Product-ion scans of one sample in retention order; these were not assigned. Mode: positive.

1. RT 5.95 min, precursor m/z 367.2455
103.043 9
115.086 9
192.139 7
195.124 7
197.153 5
261.131 4
264.177 5
307.264 5
309.185 7
327.176 5
327.202 10
336.276 6
345.092 5
345.204 15
365.136 28
365.226 23
365.273 11
367.243 100

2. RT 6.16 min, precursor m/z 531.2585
124.988 4
176.154 6
177.110 5
195.100 5
283.176 4
309.169 4
363.247 4
373.278 4
388.264 4
411.317 11
417.204 4
427.313 5
451.368 23
452.358 10
473.323 4
528.356 8
529.352 10
531.256 100

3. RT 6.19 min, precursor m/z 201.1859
109.102 90
145.125 100
163.149 27
165.064 82
181.159 35
183.173 92

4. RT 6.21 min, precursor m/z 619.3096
103.043 1
251.198 1
265.102 2
293.213 1
317.212 2
319.225 2
320.252 1
321.237 1
321.262 2
323.216 1
349.241 1
351.963 1
499.365 9
500.364 2
539.351 1
539.409 1
617.370 1
619.310 100

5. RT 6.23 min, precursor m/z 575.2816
176.112 3
177.112 4
221.142 7
231.210 3
251.242 3
293.210 7
301.265 7
305.212 5
307.223 24
308.226 6
319.226 3
322.236 3
328.213 3
495.317 3
495.384 32
496.399 6
573.411 7
575.286 100

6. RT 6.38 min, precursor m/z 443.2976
121.099 10
159.115 7
195.100 6
264.067 5
265.165 7
266.256 6
280.145 5
287.193 6
293.139 3
300.273 6
321.254 6
396.266 5
409.200 5
424.321 4
428.324 5
441.251 4
441.766 3
443.296 100

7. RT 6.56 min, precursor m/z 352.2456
81.017 18
151.096 8
165.114 41
180.099 12
192.102 17
193.133 8
194.115 100
194.146 11
210.123 15
233.118 11
243.204 8
244.209 7
261.224 16
306.243 12
331.289 9
335.264 7
350.231 17
350.312 11

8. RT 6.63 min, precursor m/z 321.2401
107.085 4
119.088 5
129.068 6
139.156 8
151.095 2
156.969 3
171.123 5
237.174 4
263.079 3
279.230 3
281.203 5
286.154 3
287.348 4
304.235 3
305.247 4
315.132 4
319.233 20
321.238 100

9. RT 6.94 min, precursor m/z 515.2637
133.080 3
134.007 2
135.110 3
167.067 3
198.226 3
239.149 4
241.263 3
259.209 3
277.137 3
395.298 3
397.273 4
435.367 30
436.368 15
453.282 3
498.357 3
512.505 6
513.352 22
515.263 100

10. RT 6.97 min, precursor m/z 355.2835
109.101 9
118.084 11
151.151 12
163.146 7
166.165 9
175.153 9
245.226 47
246.231 6
263.236 100
264.240 10
297.242 7
331.301 9
337.271 52
338.275 21
339.248 6
339.287 9
353.264 29
355.279 69

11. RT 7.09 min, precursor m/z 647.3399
237.068 1
265.105 2
283.115 1
285.193 1
287.143 2
293.097 1
294.216 1
304.162 1
307.230 1
335.179 1
347.253 4
371.230 1
527.392 13
528.394 3
543.388 1
567.439 4
645.399 2
647.341 100

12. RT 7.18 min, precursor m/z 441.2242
107.086 6
139.146 3
147.123 3
151.095 6
170.119 5
215.184 3
242.207 4
265.153 4
288.681 4
357.307 4
369.277 3
401.273 3
421.348 5
423.359 8
425.327 4
439.208 4
439.347 3
441.227 100

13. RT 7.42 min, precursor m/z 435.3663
80.949 17
89.057 21
133.086 32
141.089 25
177.114 19
205.120 23
221.138 31
239.153 100
242.254 16
251.168 17
273.186 28
277.206 28
285.285 16
291.217 17
321.241 17
379.187 17
385.307 17
433.315 46

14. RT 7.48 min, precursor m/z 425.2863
95.087 10
115.034 7
123.120 8
173.135 8
186.183 6
188.104 8
197.099 7
220.049 9
240.270 7
251.064 7
252.089 10
268.263 10
269.189 8
363.326 6
401.331 6
423.264 16
423.305 25
425.292 100

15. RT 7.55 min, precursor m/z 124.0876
123.083 9
123.116 5
123.964 15
124.086 100

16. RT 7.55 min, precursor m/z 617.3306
98.992 5
191.094 5
211.230 4
219.172 5
243.118 5
265.089 6
317.174 6
327.191 7
457.287 4
497.376 16
537.426 16
538.381 5
614.523 4
615.186 5
615.396 5
615.422 7
615.601 4
617.332 100

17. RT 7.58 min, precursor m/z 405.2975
120.081 15
121.097 6
166.087 57
167.081 7
221.192 4
239.147 5
239.181 5
248.136 7
303.305 6
304.229 6
321.230 6
339.173 4
358.304 9
380.325 5
386.302 4
403.294 4
403.334 4
405.299 100

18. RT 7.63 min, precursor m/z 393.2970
95.087 3
121.067 2
139.075 2
147.122 3
149.029 4
170.987 2
174.990 3
177.012 2
248.239 3
329.187 4
331.189 2
331.263 2
349.278 3
351.284 2
372.205 3
391.278 8
391.317 2
393.296 100

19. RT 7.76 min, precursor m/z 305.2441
93.067 5
183.118 4
231.201 2
235.178 1
247.242 3
253.161 6
263.156 3
288.160 1
290.265 3
303.129 6
305.240 100

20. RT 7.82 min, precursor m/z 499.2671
95.086 4
140.963 3
177.114 3
185.139 3
212.133 4
227.128 8
245.138 11
313.277 3
314.279 4
321.261 3
413.304 4
437.205 4
439.311 3
481.341 3
484.381 4
496.392 3
497.360 17
499.267 100

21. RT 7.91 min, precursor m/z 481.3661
150.098 11
156.098 14
168.075 10
177.133 13
181.161 9
191.107 11
249.144 10
256.229 8
268.260 10
280.271 25
318.275 8
401.321 9
439.303 10
440.319 23
442.287 9
443.387 10
479.346 28
481.366 100

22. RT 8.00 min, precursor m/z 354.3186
99.061 21
113.078 16
127.144 25
131.099 24
137.131 20
151.148 19
194.164 17
240.067 16
291.290 21
295.276 23
307.260 39
309.271 17
313.287 21
319.300 22
331.313 67
332.301 17
337.372 16
354.318 100

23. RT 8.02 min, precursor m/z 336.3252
93.067 19
97.069 33
107.083 20
135.117 24
138.133 20
151.150 29
153.121 21
156.142 8
165.168 20
170.145 18
213.178 7
235.226 17
261.263 21
297.277 39
301.284 19
319.169 10
319.294 12
336.329 100

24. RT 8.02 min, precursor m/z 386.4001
171.003 19
275.016 15
275.275 23
293.286 31
311.190 17
327.016 16
338.335 19
338.380 18
339.371 15
341.244 18
345.316 22
350.381 15
351.395 17
368.335 15
368.397 39
384.147 14
384.328 19
386.404 100

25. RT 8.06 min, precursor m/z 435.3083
95.084 7
139.037 5
145.121 5
174.987 6
263.129 4
273.135 5
299.088 6
312.080 6
331.265 8
335.221 5
363.215 3
372.254 5
393.306 5
415.350 3
419.371 9
433.270 5
433.329 3
435.306 100

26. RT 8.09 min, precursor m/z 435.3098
99.080 5
141.128 14
163.104 11
209.118 10
214.983 2
221.116 9
248.160 8
249.202 8
251.063 5
295.066 4
432.355 10
433.233 11
433.331 7
435.306 100

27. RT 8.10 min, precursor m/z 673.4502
133.082 20
163.111 22
175.106 15
179.124 15
227.131 20
259.239 16
265.104 18
289.146 17
325.264 22
327.301 21
384.262 17
503.372 16
555.419 39
615.449 21
670.940 19
671.446 21
671.556 18
673.449 100

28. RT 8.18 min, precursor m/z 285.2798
89.062 11
101.059 9
115.073 4
188.169 4
220.211 3
243.893 3
244.188 3
267.200 4
283.233 3
285.281 100

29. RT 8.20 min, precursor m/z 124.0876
83.057 1
97.064 2
124.087 100

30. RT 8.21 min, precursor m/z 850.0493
227.933 5
250.923 4
258.952 5
297.934 5
411.952 5
477.356 4
482.362 4
563.975 6
583.975 5
655.986 6
675.980 8
676.040 5
676.995 5
694.011 6
808.001 100
809.005 8
810.018 7
850.051 41

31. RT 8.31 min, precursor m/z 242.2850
187.161 71
202.133 100
223.197 15

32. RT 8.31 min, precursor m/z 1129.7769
133.085 5
201.166 4
262.155 5
353.230 6
376.171 4
389.191 3
416.256 4
435.175 4
472.347 4
479.203 8
481.358 3
491.365 3
657.461 4
1126.686 3
1126.814 5
1127.219 3
1127.763 3
1129.780 100

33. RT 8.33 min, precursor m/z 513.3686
81.031 32
89.059 10
115.112 61
117.090 38
133.085 12
173.153 100
175.130 21
185.134 36
214.153 18
231.193 21
243.174 18
289.240 9
371.239 11
429.277 13
430.289 11
510.344 20
510.845 20
511.349 17

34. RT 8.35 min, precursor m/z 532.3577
121.103 9
133.087 14
135.098 7
174.154 7
176.099 8
177.113 8
181.196 9
209.195 7
210.119 10
214.222 8
221.145 7
306.273 7
343.171 8
385.359 11
527.307 8
529.417 8
530.373 14
532.358 100

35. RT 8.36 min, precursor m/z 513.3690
89.062 12
95.089 11
115.110 43
116.113 15
117.092 14
133.085 23
173.154 100
175.132 56
231.198 33
233.167 18
290.237 11
371.251 14
387.287 13
388.281 12
429.289 16
510.351 26
510.842 31
511.346 13

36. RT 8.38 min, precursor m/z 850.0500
155.111 6
175.988 8
190.958 6
207.098 6
245.936 12
279.127 6
293.207 6
411.940 8
431.935 8
451.964 8
561.973 6
564.019 7
583.977 13
635.978 7
675.978 15
808.007 100
808.998 20
850.057 44

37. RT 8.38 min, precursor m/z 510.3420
109.063 32
113.062 24
115.111 21
130.048 24
132.088 21
207.101 27
249.242 24
251.197 21
256.233 28
266.244 25
267.277 21
270.240 35
280.257 28
284.257 34
347.256 22
383.229 24
494.459 29
508.468 100

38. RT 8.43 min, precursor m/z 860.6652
89.060 3
90.063 2
117.089 5
127.119 2
131.070 3
133.086 13
159.103 2
177.112 9
178.115 6
183.217 2
221.137 3
341.344 3
385.365 3
469.292 100
470.295 25
471.297 10
844.656 5
860.671 52

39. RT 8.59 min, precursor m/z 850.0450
169.098 4
244.921 4
248.927 4
299.927 5
319.929 4
342.938 4
411.925 4
431.942 5
440.001 4
451.959 5
471.960 5
535.390 4
563.968 7
675.985 13
807.999 100
808.993 13
847.583 4
850.041 29

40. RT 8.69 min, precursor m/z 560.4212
99.081 4
101.096 7
115.075 10
115.111 72
116.116 5
117.091 100
118.093 7
173.153 70
174.155 8
175.133 79
176.136 8
231.194 9
233.174 45
234.178 7
291.216 17
349.258 10
367.268 3
407.299 5

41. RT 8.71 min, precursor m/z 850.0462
227.926 3
236.961 3
451.954 2
543.961 3
563.967 4
583.968 3
655.982 2
675.978 10
808.002 100
809.004 16
850.048 36

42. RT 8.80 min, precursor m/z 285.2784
86.105 9
135.114 12
153.097 5
162.914 11
183.103 26
189.110 6
209.970 3
215.121 10
239.198 7
243.142 11
243.234 9
257.249 100
258.264 12
262.890 8
271.886 3
275.257 25
276.265 6

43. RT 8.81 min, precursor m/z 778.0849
117.091 5
175.131 11
227.134 3
249.169 3
297.934 3
298.927 4
315.937 4
409.953 6
429.950 4
449.968 11
469.965 3
541.962 3
561.975 8
693.992 100
694.747 3
694.997 7
736.036 26
778.087 20

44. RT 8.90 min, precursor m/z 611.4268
97.104 10
115.110 12
117.090 25
124.087 9
133.092 8
157.121 12
173.153 27
174.152 11
175.128 12
186.128 8
226.867 12
231.195 9
233.176 17
243.182 8
251.181 10
301.225 7
311.218 10
611.426 100

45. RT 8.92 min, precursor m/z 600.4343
81.032 10
101.098 8
115.112 69
116.117 8
117.091 36
173.154 100
174.157 13
175.133 34
214.155 23
231.196 30
233.176 30
243.176 19
272.198 9
289.239 10
291.215 10
371.239 8
429.279 11
487.328 8

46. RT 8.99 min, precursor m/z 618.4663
101.096 8
115.075 11
115.112 65
116.116 7
117.091 100
118.094 5
159.140 5
173.153 85
174.158 11
175.133 73
176.136 9
231.195 17
233.175 55
234.180 6
291.216 23
349.258 14
407.303 8
465.343 4

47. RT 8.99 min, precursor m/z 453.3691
81.066 26
95.090 21
97.066 22
109.100 29
175.147 26
185.083 21
189.164 32
193.166 22
203.180 53
215.179 37
239.235 32
241.200 25
243.212 36
271.247 27
273.182 24
303.236 23
393.349 49
453.367 100

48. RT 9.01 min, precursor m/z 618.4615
99.079 6
101.096 9
115.075 11
115.112 68
116.115 6
117.091 100
118.095 7
159.138 7
173.154 84
174.156 11
175.133 80
176.136 9
231.195 14
233.174 50
234.178 6
291.217 21
349.259 16
407.301 7

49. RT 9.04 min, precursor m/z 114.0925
113.057 31
113.071 29
114.031 21
114.093 100

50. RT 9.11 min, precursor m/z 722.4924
124.084 7
255.161 6
327.082 20
328.085 8
334.891 6
383.138 10
384.135 10
439.210 33
495.268 43
496.273 22
551.327 36
552.332 9
553.327 7
607.400 23
608.387 10
618.837 7
663.454 100
664.462 40

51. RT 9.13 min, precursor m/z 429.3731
129.051 41
138.132 19
149.098 26
161.130 25
163.114 32
164.149 26
165.091 100
177.092 54
201.128 43
205.123 67
207.211 28
217.154 19
219.176 20
220.143 21
220.165 23
271.235 30
427.298 19
427.391 23

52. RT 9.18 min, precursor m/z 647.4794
101.095 12
115.076 11
115.112 77
117.091 82
118.095 6
159.138 5
173.154 100
174.156 13
175.134 64
176.139 7
231.195 17
233.174 45
234.181 9
291.216 25
292.219 6
349.257 11
407.299 6
465.341 4

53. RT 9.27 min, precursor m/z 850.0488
87.043 2
117.093 9
118.095 2
175.133 10
233.174 6
234.181 3
291.210 2
299.927 3
349.262 2
543.955 3
563.972 4
655.973 3
675.976 15
676.981 2
808.001 100
809.003 15
810.015 3
850.047 52

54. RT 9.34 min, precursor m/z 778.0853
87.060 6
234.967 5
265.016 5
291.217 6
297.930 4
317.940 9
327.988 6
357.951 5
409.938 7
449.957 9
521.967 6
561.977 18
564.943 4
693.995 100
695.002 12
736.034 22
737.027 5
778.081 35

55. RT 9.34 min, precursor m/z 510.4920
87.043 8
89.058 7
92.059 7
142.938 20
215.124 7
236.241 62
237.247 17
250.243 18
254.250 11
264.271 66
265.266 22
282.277 28
310.312 7
345.273 7
474.467 33
490.443 9
492.476 100
493.480 38

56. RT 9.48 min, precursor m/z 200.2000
141.936 9
200.201 100

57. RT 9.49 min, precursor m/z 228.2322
114.089 10
121.020 12
123.106 5
228.235 100

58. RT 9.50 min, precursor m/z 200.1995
184.131 6
200.201 100

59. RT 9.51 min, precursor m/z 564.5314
95.083 50
117.093 87
155.104 45
240.271 67
262.258 60
280.264 95
282.275 100
291.272 57
299.305 69
309.334 66
310.305 79
310.327 49
515.322 55
544.511 80
545.519 52
548.532 88
561.389 84
562.335 53

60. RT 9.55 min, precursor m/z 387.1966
116.004 8
138.103 31
169.085 21
225.041 25
232.103 22
271.118 17
342.187 16
385.258 53
387.198 100

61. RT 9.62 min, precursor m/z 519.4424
95.084 8
108.092 13
111.082 9
127.145 13
149.132 22
191.175 6
233.225 11
251.126 9
264.233 7
283.228 6
284.232 7
293.248 6
299.055 8
306.109 8
404.232 6
460.409 10
485.235 9
519.440 100

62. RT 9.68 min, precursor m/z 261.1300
244.114 19
259.119 15
261.134 100

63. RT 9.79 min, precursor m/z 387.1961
111.042 21
123.083 18
161.130 23
197.187 22
325.284 11
341.204 34
342.197 21
385.228 39
385.259 10
385.291 12
387.196 100

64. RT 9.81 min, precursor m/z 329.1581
98.985 27
111.079 22
139.075 26
177.093 12
217.199 17
225.176 20
229.107 13
232.875 12
239.086 18
268.168 27
271.115 14
327.255 22
327.288 13
329.154 100

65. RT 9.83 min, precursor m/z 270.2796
123.040 31
212.203 13
219.215 19
270.282 100

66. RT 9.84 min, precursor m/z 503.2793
80.022 27
177.084 19
227.198 16
234.995 5
276.159 17
277.208 24
427.309 22
443.046 18
457.292 27
486.056 14
501.277 10
501.377 33
503.281 100

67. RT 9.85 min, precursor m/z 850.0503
97.064 4
115.073 4
173.112 3
173.157 3
175.132 7
182.969 3
227.925 3
233.173 5
319.938 5
328.967 3
339.955 3
460.987 3
543.970 7
563.991 3
675.979 12
808.002 100
809.016 15
850.051 63

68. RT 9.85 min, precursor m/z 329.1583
111.079 6
116.994 8
125.093 8
207.124 6
209.131 10
283.152 4
310.170 11
313.240 7
329.157 100

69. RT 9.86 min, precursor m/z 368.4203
117.094 4
153.155 14
231.013 13
286.070 8
304.122 5
324.322 12
368.422 100

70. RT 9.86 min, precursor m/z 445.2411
215.132 15
227.128 25
243.123 17
374.158 13
399.230 10
443.275 13
443.316 19
443.342 13
443.526 5
445.239 100

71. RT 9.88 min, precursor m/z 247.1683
124.087 100
125.091 14
169.079 13
189.118 13
247.169 54

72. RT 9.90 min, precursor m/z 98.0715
97.076 14
98.072 100
98.115 5

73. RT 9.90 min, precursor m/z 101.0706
101.073 100
101.116 18

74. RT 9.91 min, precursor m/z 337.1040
163.148 8
179.097 8
213.120 11
233.237 6
253.114 7
255.116 7
264.169 6
303.300 5
308.900 14
309.095 9
309.888 3
335.180 18
335.225 9
337.105 100

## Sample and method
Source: Homo sapiens
MS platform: maXis
Study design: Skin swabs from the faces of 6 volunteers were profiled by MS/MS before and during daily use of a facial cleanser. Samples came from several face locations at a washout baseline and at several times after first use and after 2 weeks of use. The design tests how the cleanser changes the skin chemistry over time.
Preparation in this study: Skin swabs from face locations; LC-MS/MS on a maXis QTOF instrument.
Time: day 14, 4 hours after use
Material: facial skin swab
Treatment: Colgate facial cleanser
Project: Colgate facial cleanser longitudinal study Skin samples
